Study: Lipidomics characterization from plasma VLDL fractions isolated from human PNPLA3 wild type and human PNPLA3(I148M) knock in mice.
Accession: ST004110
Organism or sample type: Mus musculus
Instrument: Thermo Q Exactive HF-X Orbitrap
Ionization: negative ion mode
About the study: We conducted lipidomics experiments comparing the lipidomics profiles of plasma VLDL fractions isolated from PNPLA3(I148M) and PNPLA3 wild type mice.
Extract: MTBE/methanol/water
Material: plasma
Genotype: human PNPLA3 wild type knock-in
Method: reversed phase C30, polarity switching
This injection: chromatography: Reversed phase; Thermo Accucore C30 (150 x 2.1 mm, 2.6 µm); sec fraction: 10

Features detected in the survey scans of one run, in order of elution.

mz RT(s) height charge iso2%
991.9028 1110 1.3e5 - -
756.9456 1110 1.0e5 - -
249.2139 1110 9.5e4 - -
439.8893 1110 6.7e4 - -
568.8934 1111 9.4e4 - -
300.0816 1111 8.3e4 - -
311.0478 1111 5.9e4 - -
427.1567 1111 5.7e4 - -
482.9580 1112 8.8e4 - -
552.9428 1112 8.5e4 - -
736.5863 1112 8.4e4 - -
590.8984 1112 7.3e4 - -
623.5993 1112 6.9e4 - -
550.8803 1113 1.0e5 - -
304.9149 1113 8.2e4 - -
300.9760 1113 6.9e4 - -
538.5293 1114 8.2e4 - -
294.1795 1114 6.7e4 - -
593.5894 1114 6.2e4 - -
212.9108 1114 2.0e5 - -
772.9590 1114 8.3e4 - -
534.9315 1114 6.7e4 - -
248.9495 1115 2.4e5 - -
553.5223 1115 1.0e5 - -
248.8266 1115 9.9e4 - -
512.4776 1116 7.4e4 - -
278.1110 1116 6.9e4 - -
542.4869 1116 5.7e4 - -
428.9638 1117 9.2e4 - -
259.9359 1117 9.1e4 - -
225.8971 1117 9.0e4 - -
255.1099 1117 6.4e4 - -
467.9484 1117 5.2e4 - -
597.5452 1118 6.9e4 - -
690.9555 1119 9.4e4 - -
731.6235 1119 7.6e4 - -
341.1585 1119 7.3e4 - -
306.9196 1120 1.0e5 - -
616.8697 1120 6.0e4 - -
762.6029 1121 1.1e5 - -
